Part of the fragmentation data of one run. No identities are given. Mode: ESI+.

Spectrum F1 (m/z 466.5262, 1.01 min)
(158.9660 700)
(180.0748 439)
(214.2588 430)
(216.9266 383)
(226.9509 999)
(242.2887 803)
(243.2849 430)
(243.9478 560)
(244.9186 392)
(270.3217 448)
(283.2538 402)
(288.9156 392)
(294.9341 364)
(301.1494 523)
(329.2392 364)
(362.9304 579)
(407.4852 383)
(431.0036 402)

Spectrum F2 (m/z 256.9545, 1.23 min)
(101.9474 87)
(127.1163 96)
(134.9558 406)
(135.8902 89)
(150.9725 89)
(152.9710 104)
(176.9471 89)
(177.1411 100)
(178.9470 999)
(179.9667 176)
(191.1826 108)
(196.9623 357)
(197.9783 98)
(213.9266 111)
(219.9945 102)
(222.9177 91)
(236.0062 98)
(238.0836 166)

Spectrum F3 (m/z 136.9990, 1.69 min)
(44.9759 70)
(90.9856 142)
(92.0499 71)
(97.9382 72)
(97.9946 437)
(106.9993 939)
(107.0470 84)
(107.9982 94)
(111.0076 85)
(111.0852 77)
(114.9837 146)
(116.0055 999)
(118.0069 68)
(125.0111 146)
(126.0121 75)
(126.0434 71)
(133.0305 72)
(136.9987 82)

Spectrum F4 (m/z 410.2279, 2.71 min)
(117.0702 105)
(140.0542 111)
(210.1051 95)
(224.1159 95)
(233.0805 92)
(237.1544 92)
(274.1838 91)
(274.2068 94)
(279.1891 100)
(329.1962 91)
(374.2108 138)
(390.2079 194)
(392.2270 999)
(393.2306 242)
(394.2352 119)
(395.9106 102)
(407.2015 114)
(408.2211 316)

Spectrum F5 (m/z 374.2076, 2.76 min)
(97.0098 397)
(105.0696 323)
(152.0528 591)
(154.0488 276)
(166.0716 432)
(179.0725 319)
(204.0855 319)
(208.1160 346)
(216.0897 292)
(218.1003 428)
(220.0772 463)
(234.0925 424)
(342.1890 999)
(344.2005 299)
(356.2029 595)
(357.2016 459)
(358.2164 292)
(360.1982 610)

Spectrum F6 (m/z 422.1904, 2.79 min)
(140.0540 563)
(181.0997 369)
(182.0632 520)
(224.1037 520)
(228.0907 339)
(264.1143 569)
(280.0238 339)
(338.1639 357)
(348.1927 339)
(374.2120 430)
(384.7044 381)
(388.1606 339)
(390.1681 478)
(390.2078 690)
(404.1809 418)
(406.2109 557)
(408.1359 345)
(408.2205 999)

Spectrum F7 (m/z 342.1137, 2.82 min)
(64.9818 353)
(111.0390 359)
(131.0524 341)
(142.1689 371)
(148.0324 335)
(171.1032 365)
(194.0557 473)
(216.0970 365)
(222.0946 359)
(263.0603 353)
(292.1031 341)
(294.1131 419)
(300.7769 999)
(306.1117 754)
(307.1563 467)
(310.1080 425)
(324.1409 509)
(340.1560 521)

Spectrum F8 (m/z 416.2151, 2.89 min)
(115.0768 418)
(162.0545 459)
(165.0255 410)
(174.0766 418)
(223.0336 434)
(256.1033 524)
(269.0602 475)
(304.1616 450)
(311.1184 401)
(328.0738 410)
(344.1448 450)
(346.1430 950)
(347.1394 565)
(356.6617 467)
(360.2563 434)
(364.1568 999)
(369.0236 459)
(414.2046 893)

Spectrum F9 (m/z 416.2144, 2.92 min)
(107.0722 164)
(136.0760 151)
(162.0404 255)
(183.1243 155)
(196.1124 155)
(255.0791 180)
(270.1126 184)
(287.8682 171)
(296.1114 155)
(309.0756 168)
(320.0741 174)
(344.0861 161)
(347.0977 161)
(360.2605 171)
(381.2116 219)
(400.6887 168)
(413.2467 174)
(414.2119 999)

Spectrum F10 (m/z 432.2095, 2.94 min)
(162.0758 140)
(171.0884 145)
(175.0760 150)
(177.0433 137)
(178.0802 142)
(204.9727 153)
(207.9266 161)
(229.0690 153)
(247.9023 137)
(293.0168 137)
(301.2188 145)
(339.2157 150)
(350.1820 148)
(412.2029 242)
(429.2222 311)
(429.7324 142)
(430.1431 142)
(430.2011 999)

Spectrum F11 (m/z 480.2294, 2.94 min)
(122.0322 170)
(141.0352 176)
(171.0676 195)
(202.1193 421)
(208.0730 261)
(209.1365 182)
(258.1511 305)
(265.0990 173)
(275.1105 176)
(284.1613 192)
(372.2193 204)
(384.2459 254)
(400.2406 220)
(432.1782 207)
(435.1524 179)
(477.2015 176)
(477.2640 204)
(478.2233 999)

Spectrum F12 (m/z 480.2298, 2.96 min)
(131.0573 268)
(146.9983 283)
(171.1194 273)
(202.1203 999)
(258.0688 293)
(258.1510 442)
(259.1506 273)
(284.1600 348)
(289.1749 268)
(318.1998 333)
(319.1662 293)
(360.2221 398)
(368.2253 348)
(376.2342 323)
(382.2375 413)
(396.9837 323)
(401.2464 447)
(478.2203 676)

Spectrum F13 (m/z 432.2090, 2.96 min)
(154.0692 80)
(179.0719 107)
(210.0841 75)
(225.9916 85)
(231.1820 78)
(232.0694 75)
(236.0672 73)
(249.1066 75)
(263.1321 78)
(272.1111 77)
(273.2285 86)
(308.1416 82)
(333.1687 77)
(386.2557 84)
(398.1305 73)
(412.2797 109)
(413.1979 128)
(430.2019 999)

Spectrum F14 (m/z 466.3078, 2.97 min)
(159.1186 102)
(210.1349 126)
(227.1438 98)
(229.1530 101)
(319.2386 292)
(337.2493 333)
(338.2633 114)
(350.1766 101)
(359.2291 99)
(412.2852 999)
(413.2893 443)
(430.2939 787)
(431.2956 245)
(448.2520 90)
(449.3058 98)
(463.2400 107)
(464.2073 117)
(464.2368 204)

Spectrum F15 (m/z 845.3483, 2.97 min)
(321.0912 184)
(323.0836 149)
(339.1052 115)
(355.0768 239)
(357.0916 127)
(373.0914 307)
(374.0913 123)
(375.0889 242)
(430.1999 151)
(432.2171 325)
(433.2165 99)
(434.2207 158)
(436.1288 200)
(454.1469 999)
(455.1483 440)
(456.1492 814)
(458.1437 197)
(462.2198 119)

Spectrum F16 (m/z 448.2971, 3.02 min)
(138.0563 165)
(152.0502 100)
(165.0944 98)
(199.0774 98)
(220.0948 98)
(227.0909 98)
(227.1449 105)
(250.1300 105)
(278.1487 105)
(337.1948 118)
(337.2500 122)
(340.1834 102)
(412.2887 198)
(413.2877 148)
(420.2100 155)
(431.2983 120)
(433.1834 131)
(446.1974 999)

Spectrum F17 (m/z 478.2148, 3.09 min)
(176.1017 320)
(202.1216 451)
(208.0814 388)
(253.1120 308)
(255.7691 320)
(263.0484 325)
(274.1539 314)
(287.1635 405)
(288.1662 343)
(360.2155 480)
(376.2389 440)
(384.2326 497)
(398.2261 531)
(401.2542 308)
(434.2076 308)
(476.2127 999)
(476.2426 685)
(476.2891 954)

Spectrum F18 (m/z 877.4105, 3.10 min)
(273.0807 94)
(287.1627 105)
(357.0970 249)
(358.0975 164)
(359.1040 117)
(376.2307 110)
(386.2052 92)
(389.1158 252)
(391.1134 186)
(424.1641 116)
(438.1623 125)
(452.1841 150)
(470.1779 999)
(471.1875 321)
(472.1775 689)
(473.1714 213)
(474.1907 103)
(877.4136 100)

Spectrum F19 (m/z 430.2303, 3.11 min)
(124.0540 46)
(174.0710 44)
(174.0921 39)
(210.0881 42)
(226.9588 81)
(263.1803 42)
(275.1527 41)
(291.0876 43)
(300.0827 45)
(325.1420 44)
(344.9460 39)
(405.2139 49)
(409.2244 54)
(410.1686 52)
(418.2084 52)
(428.1848 64)
(428.2156 122)
(430.2362 999)

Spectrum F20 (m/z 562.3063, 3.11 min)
(211.1497 133)
(220.0651 133)
(250.0622 124)
(268.1465 117)
(279.1351 133)
(307.1430 115)
(336.2012 133)
(414.2576 186)
(415.2659 186)
(432.1399 119)
(466.2081 158)
(466.2790 124)
(483.0541 122)
(513.1972 117)
(550.7253 119)
(560.2618 312)
(560.2972 175)
(562.3135 999)

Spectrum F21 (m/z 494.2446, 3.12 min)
(155.0662 398)
(161.1038 454)
(178.0676 601)
(185.0626 447)
(202.1176 363)
(207.1061 377)
(238.0895 426)
(336.6685 398)
(352.2212 496)
(372.2491 377)
(375.2077 496)
(376.2307 719)
(379.2509 405)
(441.1976 517)
(443.0598 384)
(492.2024 419)
(492.2751 999)
(492.3130 566)

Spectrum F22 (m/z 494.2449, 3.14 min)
(152.0536 279)
(166.0676 334)
(202.1208 413)
(279.0652 240)
(344.1945 315)
(358.2226 389)
(374.2144 437)
(376.2316 999)
(384.2506 445)
(396.2008 468)
(398.2570 295)
(400.2306 468)
(431.2010 236)
(474.3022 456)
(475.3005 236)
(478.2108 260)
(492.2177 331)
(492.3005 504)

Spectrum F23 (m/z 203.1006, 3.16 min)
(111.9829 90)
(117.8472 95)
(123.0582 122)
(134.1165 92)
(138.0211 79)
(147.0779 98)
(147.1189 80)
(148.0667 74)
(150.0323 75)
(152.9447 90)
(154.0543 88)
(162.9735 241)
(164.0373 84)
(180.9827 125)
(187.1532 82)
(190.9815 80)
(194.1104 90)
(203.1043 999)

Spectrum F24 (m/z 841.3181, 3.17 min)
(94.9869 69)
(128.9853 63)
(337.0857 100)
(339.0802 99)
(353.0652 88)
(371.0709 430)
(372.0739 87)
(373.0726 240)
(405.2300 77)
(430.2462 113)
(431.2408 110)
(432.2144 68)
(438.1486 143)
(452.1312 999)
(453.1332 361)
(454.1335 602)
(455.1288 102)
(471.1754 75)

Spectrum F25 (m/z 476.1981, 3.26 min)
(149.1369 134)
(166.0830 143)
(183.0726 141)
(229.0871 130)
(242.1209 125)
(293.0337 132)
(297.0950 132)
(328.1930 132)
(376.2268 168)
(410.2204 184)
(443.2594 173)
(458.3116 189)
(460.3254 344)
(462.2418 182)
(473.2573 132)
(474.2135 225)
(474.2693 999)
(474.3184 207)

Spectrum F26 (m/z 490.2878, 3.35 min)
(108.1205 452)
(152.0550 609)
(159.1270 404)
(202.0308 397)
(202.1196 513)
(266.1101 390)
(303.1930 520)
(332.2224 410)
(370.1860 390)
(376.2314 691)
(382.2370 534)
(384.2505 671)
(392.2208 821)
(412.1992 931)
(474.3029 985)
(475.2969 459)
(488.2091 520)
(490.2925 999)

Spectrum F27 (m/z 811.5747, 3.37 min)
(197.0497 281)
(276.1543 310)
(355.0813 568)
(357.0699 270)
(362.0830 453)
(374.2192 281)
(376.2150 276)
(400.2062 264)
(420.1770 281)
(430.1946 264)
(436.1349 999)
(437.1355 580)
(438.1465 316)
(468.0260 276)
(501.0258 276)
(611.0815 264)
(683.7861 293)
(809.4183 293)

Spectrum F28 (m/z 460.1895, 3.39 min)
(107.0926 45)
(120.0417 41)
(149.0589 46)
(151.0678 37)
(153.0655 37)
(158.9290 38)
(202.1216 48)
(211.0660 45)
(220.0358 39)
(241.2601 40)
(346.0301 37)
(354.1627 41)
(367.0532 44)
(412.1966 88)
(451.7021 41)
(458.2613 62)
(458.3246 45)
(460.1950 999)

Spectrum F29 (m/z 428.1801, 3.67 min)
(96.0491 99)
(131.0847 107)
(135.1188 119)
(135.8508 105)
(181.0937 119)
(184.0760 107)
(209.0931 93)
(211.0951 111)
(211.1529 105)
(247.9459 109)
(248.1089 105)
(263.1645 111)
(272.1736 103)
(281.1108 109)
(381.8332 105)
(393.2298 103)
(406.1816 113)
(428.1862 999)

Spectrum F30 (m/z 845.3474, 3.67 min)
(261.0687 136)
(289.0615 157)
(309.0926 153)
(321.0914 287)
(323.0886 222)
(337.0617 146)
(355.0777 429)
(357.0793 400)
(373.0885 557)
(374.0940 119)
(375.0888 274)
(436.1354 292)
(437.1408 312)
(438.1320 180)
(454.1461 999)
(455.1526 310)
(456.1449 478)
(457.1501 163)

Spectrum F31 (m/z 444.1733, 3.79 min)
(152.9498 197)
(168.0663 212)
(205.0789 201)
(224.1167 208)
(241.1952 248)
(262.0862 999)
(324.1920 197)
(350.0548 197)
(384.0334 212)
(388.2727 197)
(391.2273 219)
(424.1664 259)
(427.1899 212)
(427.2599 197)
(433.7304 208)
(435.1989 201)
(441.2218 492)
(442.1678 828)

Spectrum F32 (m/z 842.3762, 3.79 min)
(274.1108 58)
(312.9709 61)
(328.3079 51)
(376.2226 56)
(428.1853 646)
(429.1907 135)
(430.1939 124)
(432.2039 59)
(437.1940 999)
(438.1997 149)
(439.1927 74)
(440.1911 52)
(450.2483 56)
(453.1689 85)
(454.1604 107)
(458.2096 58)
(596.0955 58)
(635.3354 58)

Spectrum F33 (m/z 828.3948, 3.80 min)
(104.9981 71)
(108.0814 58)
(167.0847 75)
(172.9858 55)
(215.0808 55)
(288.0332 55)
(342.3379 63)
(362.0981 53)
(380.1820 68)
(406.4933 60)
(414.2086 474)
(428.1838 228)
(433.2580 56)
(434.1699 60)
(437.1927 999)
(438.1986 307)
(453.1576 163)
(679.0531 56)

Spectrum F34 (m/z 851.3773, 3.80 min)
(168.1798 86)
(197.0859 84)
(226.9620 110)
(262.0849 200)
(359.1841 81)
(372.2072 108)
(391.8377 86)
(399.8558 84)
(417.2122 89)
(437.1931 999)
(438.1939 541)
(439.2229 86)
(444.1755 200)
(450.8735 84)
(455.8271 81)
(460.2118 168)
(461.2650 91)
(476.2116 81)

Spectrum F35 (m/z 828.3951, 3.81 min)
(187.1125 58)
(262.1516 66)
(345.2124 52)
(376.2419 56)
(408.2429 97)
(414.2082 192)
(415.2119 114)
(416.2104 69)
(428.1906 229)
(432.1071 61)
(436.4120 53)
(437.1920 999)
(438.1973 384)
(439.2054 136)
(446.2075 55)
(450.1680 62)
(486.3538 58)
(783.4628 56)

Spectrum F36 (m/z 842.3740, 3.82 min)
(137.0456 80)
(160.9980 83)
(169.1025 93)
(215.0895 86)
(287.1556 85)
(321.0854 122)
(417.2162 85)
(428.1822 650)
(429.1883 233)
(430.2052 108)
(431.1851 108)
(437.1934 999)
(438.2014 214)
(453.1661 191)
(456.2307 81)
(704.7503 88)
(748.9791 122)
(818.6543 85)

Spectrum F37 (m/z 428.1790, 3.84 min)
(123.0012 615)
(141.0940 674)
(167.0693 569)
(203.1386 546)
(261.0828 569)
(296.1416 615)
(310.2552 685)
(312.1230 685)
(340.8629 546)
(344.2590 767)
(354.1626 999)
(363.2767 534)
(376.1792 592)
(387.1323 639)
(390.3617 767)
(394.0647 569)
(410.1884 767)
(426.1715 883)

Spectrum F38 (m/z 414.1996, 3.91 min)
(84.9685 462)
(119.0860 702)
(141.0421 438)
(141.0728 438)
(144.0813 438)
(213.1879 429)
(282.1227 644)
(305.1168 454)
(325.0922 528)
(365.1761 520)
(370.0986 429)
(386.1803 578)
(386.2637 495)
(393.2021 429)
(397.1901 462)
(411.2501 586)
(411.7063 454)
(412.2044 999)

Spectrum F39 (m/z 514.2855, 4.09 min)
(166.0678 107)
(174.0897 138)
(187.0950 150)
(322.2116 166)
(329.1599 105)
(355.2370 127)
(366.2381 999)
(367.2383 144)
(377.2545 107)
(382.2535 111)
(416.2251 469)
(417.2220 202)
(444.2177 113)
(450.1179 111)
(477.5508 123)
(498.9569 113)
(512.1915 115)
(512.2534 150)

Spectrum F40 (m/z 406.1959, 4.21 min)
(178.0647 299)
(179.0803 143)
(194.0632 168)
(204.0859 171)
(248.0707 129)
(260.1107 260)
(324.1770 134)
(356.2037 301)
(374.2142 999)
(375.2208 480)
(386.1742 178)
(388.1961 436)
(389.1958 190)
(390.2097 716)
(398.2068 176)
(403.2415 146)
(404.1925 318)
(404.2434 253)

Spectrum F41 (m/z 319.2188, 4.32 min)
(105.0702 531)
(111.0458 341)
(112.9414 367)
(119.0844 367)
(162.9704 613)
(164.0709 360)
(191.0480 373)
(193.1158 474)
(207.0379 556)
(221.1180 329)
(229.0829 411)
(240.9852 398)
(248.9382 329)
(252.7957 354)
(301.2248 341)
(317.1115 360)
(317.1720 999)
(317.2104 354)

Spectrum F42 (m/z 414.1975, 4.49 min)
(130.0798 169)
(155.0371 146)
(206.0657 141)
(207.1814 164)
(224.1084 172)
(292.1729 146)
(307.0221 144)
(311.2912 161)
(316.1416 253)
(335.9691 144)
(336.0785 152)
(344.2675 149)
(364.1319 149)
(365.2303 155)
(366.1855 175)
(379.1633 155)
(395.1313 227)
(412.1921 999)

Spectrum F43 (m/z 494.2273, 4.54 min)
(202.1191 741)
(218.9835 725)
(260.1718 773)
(265.1703 709)
(272.1661 838)
(291.1562 999)
(302.1694 773)
(317.8135 757)
(319.2201 693)
(323.8987 967)
(332.2181 693)
(335.1665 693)
(344.2559 693)
(384.2549 757)
(416.8552 806)
(418.4740 870)
(471.1057 838)
(491.2607 741)

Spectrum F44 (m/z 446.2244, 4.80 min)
(105.9239 862)
(176.0620 842)
(197.0972 921)
(232.8402 960)
(243.0099 940)
(255.1614 999)
(257.0788 842)
(259.9779 881)
(260.1609 862)
(269.1646 842)
(334.2013 842)
(336.2248 842)
(346.8822 979)
(352.8644 999)
(363.0455 921)
(388.2009 940)
(415.9207 901)
(420.0995 940)

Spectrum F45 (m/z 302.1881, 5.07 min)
(137.0295 593)
(139.0591 505)
(140.0545 571)
(145.1026 999)
(148.1106 483)
(152.0496 845)
(157.0904 428)
(165.1253 483)
(166.0681 944)
(167.0849 428)
(179.0907 516)
(180.0855 428)
(204.8786 428)
(232.0303 516)
(242.8178 582)
(263.1033 571)
(283.1065 505)
(285.2234 472)

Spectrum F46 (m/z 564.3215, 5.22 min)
(112.0735 104)
(184.0381 114)
(220.9370 92)
(303.1591 92)
(321.6634 114)
(335.1586 100)
(349.2025 106)
(374.6530 126)
(392.1764 114)
(399.7244 106)
(424.8689 94)
(430.9193 124)
(480.2383 122)
(522.1631 118)
(546.3022 104)
(548.2996 116)
(561.3754 106)
(564.3287 999)

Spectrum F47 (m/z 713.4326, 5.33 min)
(133.0996 79)
(161.1165 91)
(163.0751 79)
(244.0872 109)
(308.8788 81)
(310.2619 84)
(314.1158 88)
(337.1505 88)
(344.2660 100)
(355.2192 81)
(359.2214 82)
(378.1973 86)
(385.2116 91)
(394.2163 95)
(421.1069 82)
(453.1977 109)
(679.2182 105)
(713.4405 999)

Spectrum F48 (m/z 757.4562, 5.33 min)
(105.0714 725)
(135.9665 725)
(178.1169 643)
(226.9484 616)
(268.9617 630)
(322.1023 630)
(345.2231 684)
(353.1334 684)
(390.2119 671)
(393.1659 602)
(408.1395 657)
(439.2308 616)
(561.5241 630)
(593.2167 602)
(595.9052 602)
(602.8678 630)
(738.3247 999)
(754.3254 684)

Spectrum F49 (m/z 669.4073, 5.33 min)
(104.8919 86)
(201.0843 73)
(207.0803 94)
(235.1322 79)
(262.9252 79)
(312.2105 84)
(331.1986 92)
(360.2443 94)
(361.2536 77)
(375.2114 86)
(392.2430 96)
(407.2163 94)
(408.1033 79)
(419.1811 82)
(584.8510 76)
(598.9113 76)
(667.3026 74)
(669.4163 999)

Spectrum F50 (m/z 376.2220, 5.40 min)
(79.0455 298)
(105.0655 425)
(123.0786 255)
(140.0512 356)
(145.1008 260)
(157.1053 250)
(175.0389 324)
(190.0753 234)
(214.0606 244)
(215.1130 287)
(222.9148 287)
(233.1259 303)
(243.9198 308)
(300.9354 340)
(312.0705 282)
(344.2043 361)
(358.2281 260)
(374.2113 999)

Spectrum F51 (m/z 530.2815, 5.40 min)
(109.8619 78)
(141.0492 82)
(154.0496 100)
(174.0904 110)
(189.1134 180)
(208.0757 80)
(253.9073 82)
(258.1106 82)
(352.2155 139)
(366.2477 126)
(389.2187 80)
(424.9965 109)
(498.5656 88)
(500.8077 83)
(516.1508 83)
(528.1959 82)
(528.3067 100)
(530.2874 999)

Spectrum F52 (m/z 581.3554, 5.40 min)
(180.1095 60)
(199.0916 66)
(304.1235 85)
(331.1667 74)
(335.1480 74)
(356.9061 69)
(366.2418 64)
(376.2306 60)
(394.2211 60)
(416.2172 64)
(480.2203 85)
(487.0128 66)
(506.4755 63)
(560.2809 69)
(575.2134 80)
(577.3489 67)
(578.3129 121)
(581.3632 999)

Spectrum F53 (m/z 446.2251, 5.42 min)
(109.0769 652)
(140.0701 695)
(152.0505 710)
(191.0700 695)
(197.0946 622)
(200.9156 666)
(201.1159 811)
(201.1582 738)
(240.0718 854)
(246.0788 637)
(268.1701 666)
(284.0886 637)
(331.1561 738)
(352.2332 869)
(365.1602 666)
(383.1725 622)
(440.2168 637)
(443.2051 999)

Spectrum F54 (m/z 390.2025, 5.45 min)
(151.0434 156)
(155.0639 171)
(178.0684 471)
(179.0694 182)
(192.1166 138)
(207.1150 162)
(312.1783 221)
(340.1767 403)
(349.1828 153)
(356.1682 151)
(356.2004 230)
(358.1862 556)
(362.2133 243)
(370.1810 153)
(372.1994 999)
(373.2116 151)
(388.1977 532)
(388.2323 350)

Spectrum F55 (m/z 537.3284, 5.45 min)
(143.0559 633)
(152.0552 605)
(161.1774 647)
(174.0371 816)
(216.0948 999)
(240.9635 619)
(242.9354 633)
(247.0128 844)
(287.1498 732)
(312.9992 704)
(345.3642 732)
(380.9197 802)
(447.8361 647)
(461.1283 675)
(471.1483 675)
(480.2986 717)
(518.2552 732)
(524.2302 619)

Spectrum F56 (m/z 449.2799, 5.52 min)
(131.0958 55)
(152.0513 50)
(182.0626 102)
(182.0894 50)
(197.0856 51)
(227.1116 52)
(259.8811 54)
(269.0922 62)
(348.1169 61)
(349.2132 82)
(372.2757 53)
(386.1831 149)
(418.1991 104)
(419.2155 52)
(446.2375 84)
(447.2346 150)
(447.2821 54)
(449.2862 999)

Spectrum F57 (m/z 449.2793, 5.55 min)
(151.0412 347)
(165.1325 285)
(182.0662 342)
(198.8637 290)
(211.1061 285)
(238.0739 305)
(367.1555 285)
(371.1634 331)
(386.1810 999)
(386.2119 373)
(394.8881 290)
(400.1894 430)
(418.2094 766)
(419.2000 637)
(420.2127 285)
(446.2336 994)
(446.3076 290)
(447.2359 844)

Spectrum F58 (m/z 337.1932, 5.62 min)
(53.0214 302)
(96.1231 280)
(133.0836 280)
(143.9521 285)
(144.0023 280)
(156.1362 351)
(160.0574 307)
(161.1216 324)
(167.0589 269)
(188.0691 269)
(255.1770 296)
(258.2795 313)
(265.9318 269)
(291.1554 999)
(292.1658 521)
(330.1674 351)
(335.1536 291)
(335.2153 467)

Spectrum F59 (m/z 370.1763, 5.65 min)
(106.0776 77)
(205.0379 82)
(216.0801 104)
(219.8528 79)
(228.0817 85)
(238.1542 85)
(243.1091 87)
(307.8762 106)
(331.1286 109)
(331.7317 80)
(340.1248 75)
(343.8789 85)
(345.2105 82)
(346.2067 82)
(361.6665 109)
(367.8582 74)
(368.2191 999)
(368.2715 83)

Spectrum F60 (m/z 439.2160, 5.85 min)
(122.0609 716)
(147.1194 770)
(204.2555 797)
(230.0764 689)
(259.0713 729)
(263.1296 756)
(310.1952 675)
(325.3227 824)
(338.1759 675)
(358.2052 999)
(369.7244 702)
(372.1545 702)
(376.2307 756)
(393.9335 689)
(419.1649 716)
(428.6898 716)
(431.1946 864)
(436.2018 689)

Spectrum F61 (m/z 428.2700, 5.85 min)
(105.0738 729)
(153.8277 661)
(207.0897 823)
(215.0989 743)
(221.1093 594)
(222.0128 607)
(222.1048 621)
(247.0667 702)
(253.1125 607)
(320.6622 796)
(353.1569 702)
(355.2319 648)
(370.2373 607)
(385.1768 985)
(387.1256 634)
(403.7185 594)
(404.1985 648)
(426.1498 999)

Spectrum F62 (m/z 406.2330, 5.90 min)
(152.0531 185)
(153.0578 92)
(177.0571 76)
(178.0679 167)
(179.0755 110)
(216.0859 105)
(218.1011 181)
(325.1744 97)
(342.1917 124)
(344.1833 81)
(356.2013 515)
(357.2076 197)
(372.1970 85)
(374.2142 999)
(374.2708 125)
(375.2169 192)
(376.2102 90)
(403.2428 79)

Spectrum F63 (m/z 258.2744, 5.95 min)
(91.0523 266)
(107.9614 266)
(127.1095 266)
(154.0816 364)
(181.9597 277)
(187.0880 306)
(188.0638 352)
(193.1025 329)
(207.1813 260)
(208.1759 289)
(216.1767 271)
(216.9498 260)
(218.0858 260)
(239.1195 260)
(240.0714 277)
(242.9570 266)
(256.2635 514)
(256.2972 999)

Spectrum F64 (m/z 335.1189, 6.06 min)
(103.0577 438)
(111.0542 307)
(116.0590 307)
(144.0647 361)
(145.1057 361)
(154.0719 346)
(169.0662 346)
(170.0668 307)
(187.1155 469)
(232.9225 646)
(235.1328 423)
(266.9849 307)
(268.1243 431)
(292.1146 423)
(293.1325 361)
(306.0638 354)
(317.2071 315)
(333.2033 999)

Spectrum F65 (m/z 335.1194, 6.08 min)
(129.0668 626)
(167.0770 660)
(192.0779 694)
(201.1269 660)
(209.0901 779)
(217.0642 914)
(220.9312 779)
(234.0199 745)
(237.0948 931)
(255.0984 728)
(256.1032 660)
(256.1414 711)
(263.1708 779)
(271.1304 864)
(288.2089 694)
(292.1040 728)
(333.1537 643)
(333.2055 999)

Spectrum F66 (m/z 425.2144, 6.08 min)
(93.0707 246)
(114.0926 307)
(127.0422 246)
(139.0801 246)
(159.1373 307)
(232.9252 285)
(241.0840 313)
(311.1358 257)
(327.0614 251)
(334.1575 296)
(344.2539 586)
(347.0934 268)
(365.1341 251)
(366.2392 999)
(367.2444 379)
(373.2831 268)
(375.1657 262)
(402.2192 273)

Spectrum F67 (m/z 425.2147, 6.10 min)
(156.1390 134)
(164.0555 155)
(222.0950 228)
(232.9436 176)
(235.1297 155)
(249.0817 134)
(257.1460 143)
(265.9647 143)
(270.9799 152)
(271.0717 140)
(281.0141 173)
(295.1202 152)
(323.1969 164)
(343.0382 167)
(344.2579 191)
(366.2402 999)
(367.2476 373)
(395.2215 167)

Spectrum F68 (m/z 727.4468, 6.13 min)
(213.0893 674)
(220.9373 505)
(300.0868 516)
(300.1661 573)
(301.1392 999)
(310.1750 573)
(333.2054 494)
(349.1436 550)
(358.2196 494)
(392.2110 505)
(413.2303 494)
(448.3041 516)
(448.8394 561)
(449.2907 528)
(454.2067 752)
(628.2877 561)
(667.8518 606)
(725.3283 651)

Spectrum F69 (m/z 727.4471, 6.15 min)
(177.0775 88)
(221.0822 77)
(257.0342 94)
(291.1695 83)
(311.1535 89)
(335.1917 97)
(345.1646 77)
(363.1367 80)
(430.2230 88)
(447.2501 82)
(448.1732 95)
(451.1920 237)
(452.5445 160)
(453.1651 97)
(453.1989 106)
(505.2892 92)
(658.8301 77)
(727.4575 999)

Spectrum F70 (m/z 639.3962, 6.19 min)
(107.1338 328)
(226.9586 394)
(258.1104 335)
(297.0603 999)
(301.1458 423)
(315.3379 357)
(358.1251 335)
(359.1502 408)
(359.2181 343)
(361.2384 729)
(362.2375 561)
(363.1075 824)
(364.1384 364)
(381.1204 481)
(382.1208 372)
(399.1359 379)
(553.2991 408)
(555.2838 350)

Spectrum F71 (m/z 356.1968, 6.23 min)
(155.0340 240)
(162.0324 240)
(203.0903 245)
(203.1470 231)
(212.9001 254)
(220.9363 412)
(237.7273 254)
(270.1284 227)
(272.1455 999)
(288.3303 240)
(298.1553 296)
(311.1602 240)
(313.1917 278)
(317.1852 273)
(324.1718 356)
(325.1839 296)
(339.1171 310)
(345.1309 236)

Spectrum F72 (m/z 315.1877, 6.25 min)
(105.0694 621)
(121.0248 335)
(122.9702 349)
(157.0701 349)
(169.0868 400)
(185.1032 471)
(193.0581 314)
(234.1019 371)
(251.0734 407)
(251.2343 328)
(271.1727 371)
(283.0992 400)
(295.1901 364)
(300.1115 371)
(309.0713 335)
(313.1692 571)
(313.2090 999)
(313.2700 357)

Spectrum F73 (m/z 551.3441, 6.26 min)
(142.0577 84)
(153.0703 84)
(177.0349 107)
(181.0854 84)
(198.0032 109)
(208.1471 95)
(258.1006 97)
(302.1513 86)
(335.1634 152)
(368.7592 105)
(386.2632 86)
(390.2041 105)
(413.2335 88)
(420.2330 92)
(485.3006 88)
(500.9048 101)
(549.3057 142)
(551.3523 999)

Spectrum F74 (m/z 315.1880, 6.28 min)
(127.1205 457)
(139.0493 432)
(149.0230 753)
(167.0510 525)
(179.0823 432)
(181.0799 415)
(195.2459 389)
(205.1288 432)
(220.1771 406)
(244.0560 389)
(257.1517 389)
(265.1338 508)
(276.9414 415)
(279.0851 465)
(290.0628 516)
(298.1447 626)
(313.1714 618)
(313.2094 999)

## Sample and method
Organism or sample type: Cyanobacteria
MS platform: maXis
Preparation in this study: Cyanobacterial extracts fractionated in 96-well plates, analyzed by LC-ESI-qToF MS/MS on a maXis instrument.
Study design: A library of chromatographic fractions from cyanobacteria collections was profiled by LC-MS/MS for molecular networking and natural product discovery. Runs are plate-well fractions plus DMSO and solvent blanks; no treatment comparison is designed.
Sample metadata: method: LC-ESI-qToF MS/MS, maXis
Project: Cyanobacteria
